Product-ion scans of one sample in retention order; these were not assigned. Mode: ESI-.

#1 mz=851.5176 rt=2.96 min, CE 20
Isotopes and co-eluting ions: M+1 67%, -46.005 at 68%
253.0944 12
254.0910 22
276.2086 40
277.2041 31
277.2236 66
291.1942 100
509.2891 22
513.3234 17
527.2991 13
771.5289 27
776.0168 14
787.5145 26
789.5223 17
805.5259 19
806.5201 25
835.4846 29
841.5117 28
851.5297 16

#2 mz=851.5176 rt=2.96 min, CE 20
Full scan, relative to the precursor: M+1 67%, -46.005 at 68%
173.1031 18
186.9482 16
191.2258 27
199.1427 18
233.0431 17
248.7865 16
254.1013 17
275.2002 29
277.1708 17
277.2104 50
291.1972 70
527.2895 20
595.2659 29
805.5571 16
821.3997 100

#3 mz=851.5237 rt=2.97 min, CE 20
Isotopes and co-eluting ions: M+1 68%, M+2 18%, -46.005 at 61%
173.0289 5
235.0974 10
253.0868 17
275.2016 9
277.2150 100
278.2161 14
278.2361 6
279.2420 10
291.1932 87
291.2228 14
292.2061 42
309.2073 9
510.3157 6
520.3068 5
546.3199 5
671.4552 6
772.5789 13
787.4965 5

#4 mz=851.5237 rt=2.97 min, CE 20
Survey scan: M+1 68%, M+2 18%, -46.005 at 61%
228.1836 20
251.1722 39
277.2199 28
278.2134 49
291.1982 100
347.2550 40
347.2760 58
366.2923 22
515.3251 55
726.0828 22
733.4788 23
762.4797 29
806.4622 29

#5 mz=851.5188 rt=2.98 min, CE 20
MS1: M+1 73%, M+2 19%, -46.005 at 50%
253.0901 10
264.2823 25
277.2142 96
278.2189 18
291.1992 100
292.1934 10
297.0512 23
509.2789 13
513.2879 12
525.2697 11
528.3342 8
546.3222 9
676.8292 12
787.5227 14
835.5249 14
836.5474 11
840.4924 10
851.5079 25

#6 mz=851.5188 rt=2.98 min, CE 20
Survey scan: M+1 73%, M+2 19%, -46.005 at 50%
161.0409 10
220.1427 6
272.0739 5
277.2079 16
277.2279 100
277.2704 5
291.1976 5
365.2599 17
365.2933 8
502.1902 8
513.3177 13
577.2651 11
670.2957 6
722.3465 5

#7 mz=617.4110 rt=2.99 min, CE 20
168.9438 100
275.0588 74
536.9139 84

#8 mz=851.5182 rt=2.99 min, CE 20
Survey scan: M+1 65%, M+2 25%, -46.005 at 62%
277.1750 22
277.2001 12
277.2154 10
279.2199 14
291.1842 14
293.2151 9
365.2530 10
413.2053 10
575.0642 10
804.3750 9
812.3520 13
851.5176 100

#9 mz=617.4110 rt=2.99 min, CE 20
283.8477 100

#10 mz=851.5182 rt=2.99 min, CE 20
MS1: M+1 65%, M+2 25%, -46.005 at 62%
259.1959 22
277.2116 100
291.1817 48
292.2175 44
309.0881 20
347.2612 43
553.2521 25
767.5594 31

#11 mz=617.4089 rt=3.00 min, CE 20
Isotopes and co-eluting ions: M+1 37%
113.9547 61
144.0444 71
307.2219 65
323.1165 65
329.0958 100

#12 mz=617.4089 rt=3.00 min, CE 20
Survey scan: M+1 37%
108.4201 100
146.4985 52

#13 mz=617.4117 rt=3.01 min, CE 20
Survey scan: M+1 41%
110.8740 100
375.7000 80

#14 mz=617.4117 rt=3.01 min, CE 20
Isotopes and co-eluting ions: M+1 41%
178.8372 93
328.2582 100
488.9257 63

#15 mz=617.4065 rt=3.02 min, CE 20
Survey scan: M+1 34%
123.7153 53
144.5725 100
175.0978 65
573.6459 73
617.3991 59

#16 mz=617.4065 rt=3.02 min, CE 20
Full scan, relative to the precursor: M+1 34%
131.0530 78
134.7494 93
426.1122 100

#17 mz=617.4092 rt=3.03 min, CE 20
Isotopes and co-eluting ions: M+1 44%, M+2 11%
110.3339 87
136.1280 87
228.7803 100

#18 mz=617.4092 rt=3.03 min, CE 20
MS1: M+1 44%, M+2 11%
110.5139 100

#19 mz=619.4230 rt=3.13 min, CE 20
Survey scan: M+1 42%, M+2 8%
146.3328 100

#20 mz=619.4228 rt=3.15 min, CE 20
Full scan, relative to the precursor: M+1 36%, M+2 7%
573.4254 100

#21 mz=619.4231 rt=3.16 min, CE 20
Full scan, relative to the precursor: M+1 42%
306.0462 100

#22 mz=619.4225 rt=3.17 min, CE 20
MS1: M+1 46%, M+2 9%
575.4273 100

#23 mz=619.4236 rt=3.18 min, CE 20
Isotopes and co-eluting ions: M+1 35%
203.7299 100

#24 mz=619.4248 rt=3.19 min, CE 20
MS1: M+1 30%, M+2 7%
182.2626 100

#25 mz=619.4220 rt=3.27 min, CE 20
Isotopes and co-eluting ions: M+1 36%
299.0562 100

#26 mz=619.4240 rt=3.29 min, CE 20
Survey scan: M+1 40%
619.4112 100

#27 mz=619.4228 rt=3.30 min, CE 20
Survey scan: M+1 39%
117.0705 73
183.0207 73
246.9027 100
430.7562 69
619.4277 73

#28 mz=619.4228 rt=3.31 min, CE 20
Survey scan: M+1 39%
439.0218 100

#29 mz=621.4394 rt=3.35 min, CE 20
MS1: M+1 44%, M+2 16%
115.3225 100

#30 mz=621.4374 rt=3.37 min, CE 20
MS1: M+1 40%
178.9942 96
557.4327 100
575.4188 96
621.4286 71

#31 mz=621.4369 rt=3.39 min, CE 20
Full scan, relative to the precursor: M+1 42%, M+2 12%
175.5403 100

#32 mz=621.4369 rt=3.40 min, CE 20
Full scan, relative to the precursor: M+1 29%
445.2350 100

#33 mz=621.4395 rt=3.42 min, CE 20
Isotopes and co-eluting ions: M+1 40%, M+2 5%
127.4829 100

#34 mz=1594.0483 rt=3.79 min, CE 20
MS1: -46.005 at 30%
277.2202 54
278.2242 4
513.2866 8
513.3264 5
514.3196 4
773.5222 14
774.5641 5
819.5324 100
819.7897 4
820.5383 30
1547.9792 6

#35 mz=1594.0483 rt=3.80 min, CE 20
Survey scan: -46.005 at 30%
277.2172 61
278.2200 7
513.3138 6
773.5233 20
774.5139 8
819.5297 100
820.5335 37
820.6341 6
1549.0483 4

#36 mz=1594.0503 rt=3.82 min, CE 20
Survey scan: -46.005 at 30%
129.3186 4
159.9851 4
277.2189 42
513.3073 13
771.6450 3
773.5081 17
774.5154 5
819.5321 100
820.5313 42

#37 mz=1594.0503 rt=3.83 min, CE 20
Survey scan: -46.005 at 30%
277.1702 5
277.2131 35
277.2359 15
277.2619 5
278.2069 7
278.2246 5
278.3278 5
513.2980 5
513.3246 8
773.4346 6
773.5052 100
773.6719 36
773.7368 5
774.5333 8
819.5407 66
820.5289 74
1195.9167 5
1240.4470 9

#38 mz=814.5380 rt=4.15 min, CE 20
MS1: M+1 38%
222.1686 12
225.0054 12
269.2576 39
277.2103 48
277.2234 100
280.2345 41
283.2690 13
325.2328 19
344.7642 15
393.3129 24
407.3322 20
408.3416 14
409.3276 21
518.2018 20
557.1207 15
754.5259 50
755.5336 15
767.5529 20

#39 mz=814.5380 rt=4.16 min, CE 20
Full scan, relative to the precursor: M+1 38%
255.2418 20
263.2076 34
269.2585 82
270.2547 39
277.2181 100
278.2296 15
279.2372 35
388.0410 17
388.2746 32
407.3187 25
742.5449 21
754.3868 19
754.5231 14
754.5842 68
755.5422 43
755.6813 14
756.5840 33
812.4368 39

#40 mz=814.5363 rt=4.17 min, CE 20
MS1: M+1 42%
225.0081 7
225.0684 7
255.2365 6
256.2325 7
263.2041 15
269.2386 6
277.2181 100
277.2327 23
278.2232 14
279.2334 51
280.2434 10
347.2533 7
416.1643 6
495.3225 11
532.1922 9
742.5457 17
754.5546 81
755.5287 18

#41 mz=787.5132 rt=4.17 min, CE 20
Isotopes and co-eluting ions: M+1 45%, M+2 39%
277.2156 100
290.2333 25
293.2560 37
294.2510 45
739.5226 37

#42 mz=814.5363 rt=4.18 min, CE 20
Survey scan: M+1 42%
224.0638 15
255.2396 52
277.2166 100
279.2307 34
279.2520 20
280.2233 10
511.3329 13
565.0145 24
672.4867 10
741.5347 10
742.4946 20
743.5416 11
747.5230 9
754.3859 10
754.4659 20
754.5408 39
755.5306 67
756.5429 45

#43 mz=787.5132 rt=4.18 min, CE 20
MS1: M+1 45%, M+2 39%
277.2148 30
293.2443 100
578.5352 33
787.5204 54

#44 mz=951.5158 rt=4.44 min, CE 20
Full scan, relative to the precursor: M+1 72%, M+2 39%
497.1839 2
540.1655 18
541.1677 8
542.1666 3
551.1916 2
553.1770 3
554.1805 16
555.1895 50
556.1943 19
557.1918 9
626.2092 9
627.2098 8
628.2089 5
905.5072 12
906.5115 8
907.5178 6
908.5225 2
951.5148 100

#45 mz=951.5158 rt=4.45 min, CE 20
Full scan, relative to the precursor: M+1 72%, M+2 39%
540.1660 17
541.1655 8
542.1678 3
551.1957 2
553.1775 4
554.1807 13
555.1881 38
556.1905 16
557.1898 7
568.2000 2
626.2041 9
627.2089 9
628.2102 4
629.2020 2
905.5043 9
906.5090 7
907.5104 5
951.5108 100

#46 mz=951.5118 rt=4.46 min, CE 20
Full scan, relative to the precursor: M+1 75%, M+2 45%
497.1851 2
540.1664 17
541.1718 8
542.1727 4
551.1954 2
553.1786 3
554.1810 13
555.1901 41
556.1920 18
557.1903 7
626.2010 9
627.2053 10
628.2123 6
629.2168 2
905.5087 10
906.5098 7
907.5116 6
951.5134 100

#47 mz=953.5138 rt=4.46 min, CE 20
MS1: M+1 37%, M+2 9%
540.1646 17
541.1686 15
542.1684 11
554.1830 13
555.1871 47
556.1918 43
557.1882 23
558.1970 5
626.2035 8
627.2117 14
628.2094 11
629.2148 6
905.4996 6
906.5106 14
907.5087 10
908.5191 5
951.5132 58
953.5151 100

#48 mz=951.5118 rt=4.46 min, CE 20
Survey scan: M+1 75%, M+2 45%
497.1838 2
540.1666 16
541.1715 8
542.1679 4
550.1873 2
551.1942 2
553.1744 3
554.1821 12
555.1896 41
556.1939 17
557.1936 6
626.2050 8
627.2097 8
628.2120 5
905.5101 9
906.5110 7
907.5140 5
951.5138 100

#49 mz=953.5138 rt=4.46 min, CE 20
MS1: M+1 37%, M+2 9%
540.1666 18
541.1676 18
542.1664 11
554.1808 15
555.1886 44
556.1920 39
557.1913 23
558.1925 5
626.1999 9
627.2075 13
628.2101 11
629.2114 6
905.5142 5
906.5111 12
907.5139 11
908.5131 5
951.5135 53
953.5165 100

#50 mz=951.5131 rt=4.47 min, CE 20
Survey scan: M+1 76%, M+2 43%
497.1832 1
540.1644 17
541.1682 8
542.1682 3
551.1945 2
553.1770 3
554.1815 13
555.1887 38
556.1892 18
557.1910 7
626.2026 9
627.2070 9
628.2103 6
629.2166 2
905.5052 10
906.5073 7
907.5138 5
951.5122 100

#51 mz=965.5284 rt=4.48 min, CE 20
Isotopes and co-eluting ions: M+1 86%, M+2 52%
497.1902 5
498.1812 3
540.1663 18
541.1731 4
551.1886 3
553.1454 3
554.1287 3
554.1871 15
555.1826 39
556.1855 12
556.3002 4
557.1858 7
626.2036 4
627.2100 6
628.1962 4
905.5000 9
906.4892 3
965.5247 100

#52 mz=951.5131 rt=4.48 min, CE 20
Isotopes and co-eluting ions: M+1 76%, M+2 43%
497.1850 2
540.1660 16
541.1678 8
542.1649 3
551.1942 2
553.1784 3
554.1797 12
555.1874 36
556.1916 17
557.1930 6
626.1998 8
627.2062 8
628.2096 5
629.2137 2
905.5046 9
906.5077 7
907.5147 5
951.5107 100

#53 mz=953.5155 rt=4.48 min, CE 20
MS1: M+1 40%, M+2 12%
540.1660 20
541.1671 17
542.1660 11
554.1805 14
555.1873 41
556.1898 39
557.1903 22
558.1913 6
626.2017 8
627.2081 12
628.2105 11
629.2091 5
905.5085 6
906.5122 13
907.5135 10
908.5164 6
951.5123 53
953.5153 100

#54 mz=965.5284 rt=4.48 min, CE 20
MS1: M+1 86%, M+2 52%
485.3417 5
497.1892 5
498.1926 2
540.1687 17
541.1704 7
553.1763 2
554.1810 15
555.1906 34
556.1922 13
557.1852 5
609.1968 3
626.2026 8
627.2065 11
628.2397 2
890.4828 2
905.5071 7
907.5109 2
965.5305 100

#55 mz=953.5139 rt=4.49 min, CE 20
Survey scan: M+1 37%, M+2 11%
540.1645 20
541.1684 18
542.1681 10
553.1756 5
554.1796 16
555.1885 44
556.1913 39
557.1907 22
558.1894 6
626.2045 8
627.2073 13
628.2103 12
629.2095 6
906.5084 13
907.5080 10
908.5200 5
951.5127 56
953.5150 100

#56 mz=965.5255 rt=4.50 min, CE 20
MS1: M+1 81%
482.1786 2
497.1792 4
497.4718 2
522.7349 3
540.1658 17
541.1687 8
542.1687 3
554.1810 16
555.1828 32
556.1874 15
557.1946 7
626.2032 12
627.2109 6
628.2051 2
905.5004 8
906.5201 7
907.5028 3
965.5312 100

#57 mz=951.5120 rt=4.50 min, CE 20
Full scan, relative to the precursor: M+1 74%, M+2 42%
497.1853 2
540.1657 15
541.1689 8
542.1676 3
551.1947 2
553.1764 3
554.1810 13
555.1885 36
556.1920 18
557.1920 6
626.2029 8
627.2087 9
628.2104 5
629.2145 2
905.5096 9
906.5123 7
907.5153 5
951.5132 100

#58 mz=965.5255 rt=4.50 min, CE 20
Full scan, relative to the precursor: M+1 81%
482.1696 2
498.1859 3
540.1649 16
541.1758 6
542.1707 4
553.1806 3
554.1854 19
555.1850 34
556.1920 18
557.1804 5
569.2045 2
626.2049 6
627.2148 10
628.2200 3
905.5161 6
906.5052 4
907.5204 3
965.5287 100

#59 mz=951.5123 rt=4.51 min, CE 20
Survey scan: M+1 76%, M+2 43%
497.1838 1
540.1658 16
541.1689 8
542.1671 3
551.1924 2
553.1755 3
554.1815 13
555.1893 36
556.1911 17
557.1906 7
626.2022 8
627.2078 9
628.2106 6
629.2151 2
905.5081 9
906.5101 7
907.5154 5
951.5130 100

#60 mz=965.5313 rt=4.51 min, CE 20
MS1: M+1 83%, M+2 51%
496.1919 3
497.1827 4
498.1920 4
540.1739 18
541.1557 5
554.1861 14
555.1912 34
555.2956 3
556.1485 3
556.1926 24
557.1899 9
610.2066 3
626.1987 10
627.2045 7
905.5012 12
906.5075 7
907.5445 3
965.5305 100

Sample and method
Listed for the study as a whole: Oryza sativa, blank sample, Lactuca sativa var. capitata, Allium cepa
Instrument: Waters Xevo G2 Q-Tof
Sample: growth med: soil (promix and vermiculite); cultivar: Syakitto; tissue: leaf, stem
Data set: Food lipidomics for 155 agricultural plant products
